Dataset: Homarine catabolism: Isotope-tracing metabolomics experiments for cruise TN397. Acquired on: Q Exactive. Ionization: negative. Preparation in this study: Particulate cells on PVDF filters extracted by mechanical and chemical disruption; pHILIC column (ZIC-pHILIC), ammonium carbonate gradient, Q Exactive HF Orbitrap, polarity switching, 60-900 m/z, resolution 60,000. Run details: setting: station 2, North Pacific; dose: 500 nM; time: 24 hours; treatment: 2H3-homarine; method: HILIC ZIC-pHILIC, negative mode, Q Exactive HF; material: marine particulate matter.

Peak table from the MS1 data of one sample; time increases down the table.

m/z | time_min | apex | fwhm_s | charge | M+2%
189.041 | 22.64 | 4.4e4 | 7 | - | -
144.019 | 22.64 | 4.4e4 | 7 | - | -
61.017 | 22.66 | 3.4e5 | 10 | - | -
182.057 | 22.66 | 6.1e4 | 40 | - | -
143.045 | 22.66 | 4.1e4 | 9 | - | -
121.059 | 22.67 | 6.1e4 | 15 | - | -
211.073 | 22.67 | 5.3e4 | 10 | - | -
152.035 | 22.69 | 4.2e4 | 6 | - | -
117.020 | 22.72 | 1.6e5 | 17 | - | -
96.044 | 22.73 | 6.5e4 | 17 | - | -
69.008 | 22.75 | 3.9e5 | 61 | - | -
104.024 | 22.75 | 1.6e5 | 117 | - | -
68.024 | 22.76 | 5.8e4 | 11 | - | -
180.041 | 22.76 | 5.8e4 | 17 | - | -
219.089 | 22.76 | 5.4e4 | 11 | - | -
187.062 | 22.78 | 2.5e5 | 80 | - | -
133.040 | 22.78 | 2.3e5 | 90 | - | -
144.056 | 22.78 | 1.8e5 | 17 | - | -
127.050 | 22.78 | 1.6e5 | 21 | - | -
132.019 | 22.78 | 1.0e5 | 25 | - | -
164.082 | 22.78 | 9.1e4 | 14 | - | -
158.035 | 22.78 | 8.6e4 | 61 | - | -
228.089 | 22.78 | 7.1e4 | 22 | - | -
217.073 | 22.78 | 6.3e4 | 15 | - | -
241.085 | 22.78 | 5.3e4 | 6 | - | -
109.003 | 22.78 | 5.0e4 | 32 | - | -
107.060 | 22.78 | 4.5e4 | 18 | - | -
119.024 | 22.79 | 3.1e5 | 39 | - | -
160.051 | 22.79 | 2.8e5 | 57 | - | -
120.019 | 22.79 | 2.5e5 | 10 | - | -
123.019 | 22.79 | 2.2e5 | 68 | - | -
137.046 | 22.79 | 1.5e5 | 18 | - | -
149.035 | 22.79 | 1.1e5 | 12 | - | -
203.093 | 22.79 | 8.3e4 | 11 | - | -
172.976 | 22.79 | 7.1e4 | 52 | - | -
218.068 | 22.79 | 6.5e4 | 18 | - | -
118.004 | 22.79 | 6.0e4 | 26 | - | -
163.051 | 22.79 | 5.6e4 | 7 | - | -
220.084 | 22.79 | 5.1e4 | 11 | - | -
154.025 | 22.79 | 4.4e4 | 7 | - | -
96.027 | 22.79 | 4.3e4 | 6 | - | -
96.032 | 22.79 | 4.2e4 | 9 | - | -
158.054 | 22.79 | 4.1e4 | 7 | - | -
96.008 | 22.81 | 2.4e5 | 32 | - | -
61.115 | 22.81 | 2.3e5 | 20 | - | -
199.062 | 22.81 | 7.2e4 | 22 | - | -
119.048 | 22.81 | 4.4e4 | 6 | - | -
65.997 | 22.83 | 4.6e5 | 26 | - | -
111.019 | 22.83 | 4.2e5 | 35 | - | -
137.035 | 22.83 | 3.2e5 | 20 | - | -
84.019 | 22.83 | 2.9e5 | 25 | - | -
152.046 | 22.83 | 2.6e5 | 65 | - | -
140.046 | 22.83 | 2.5e5 | 19 | - | -
151.051 | 22.83 | 1.4e5 | 20 | - | -
191.057 | 22.83 | 1.4e5 | 19 | - | -
143.036 | 22.83 | 8.7e4 | 17 | - | -
230.105 | 22.83 | 5.6e4 | 29 | - | -
232.084 | 22.83 | 5.4e4 | 7 | - | -
181.073 | 22.83 | 5.3e4 | 21 | - | -
164.057 | 22.83 | 5.0e4 | 21 | - | -
207.088 | 22.83 | 5.0e4 | 16 | - | -
189.042 | 22.83 | 4.9e4 | 11 | - | -
194.057 | 22.83 | 4.9e4 | 29 | - | -
242.105 | 22.83 | 4.9e4 | 9 | - | -
243.100 | 22.83 | 4.8e4 | 8 | - | -
108.027 | 22.84 | 4.4e4 | 9 | - | -
61.009 | 22.86 | 1.7e5 | 13 | - | -
88.003 | 22.87 | 1.5e5 | 297 | - | -
61.018 | 22.89 | 3.4e5 | 11 | - | -
94.029 | 22.89 | 2.8e5 | 96 | - | -
161.046 | 22.89 | 2.8e5 | 58 | - | -
166.062 | 22.89 | 2.3e5 | 26 | - | -
135.030 | 22.89 | 1.3e5 | 11 | - | -
205.073 | 22.89 | 1.1e5 | 17 | - | -
203.057 | 22.89 | 8.0e4 | 21 | - | -
172.051 | 22.89 | 7.4e4 | 10 | - | -
167.046 | 22.89 | 6.4e4 | 17 | - | -
209.068 | 22.89 | 5.2e4 | 6 | - | -
174.941 | 22.89 | 5.1e4 | 21 | - | -
115.005 | 22.89 | 4.4e4 | 7 | - | -
121.040 | 22.90 | 4.7e5 | 120 | - | -
140.046 | 22.90 | 2.5e5 | 7 | - | -
98.035 | 22.90 | 2.1e5 | 65 | - | -
135.055 | 22.90 | 1.8e5 | 18 | - | -
112.039 | 22.90 | 1.4e5 | 69 | - | -
126.030 | 22.90 | 1.2e5 | 37 | - | -
93.045 | 22.90 | 1.0e5 | 8 | - | -
214.080 | 22.90 | 9.5e4 | 12 | - | -
144.019 | 22.90 | 4.4e4 | 5 | - | -
96.032 | 22.90 | 4.3e4 | 7 | - | -
156.041 | 22.92 | 5.4e4 | 32 | - | -
97.028 | 22.92 | 4.3e4 | 9 | - | -
214.082 | 22.93 | 6.3e4 | 9 | - | -
92.049 | 22.95 | 1.4e5 | 76 | - | -
61.003 | 22.97 | 1.3e5 | 16 | - | -
207.953 | 22.97 | 5.7e4 | 101 | - | -
124.039 | 22.97 | 4.2e4 | 18 | - | -
162.078 | 23.01 | 5.8e4 | 8 | - | -
69.016 | 23.01 | 4.7e4 | 23 | - | -
61.009 | 23.03 | 1.2e5 | 8 | - | -
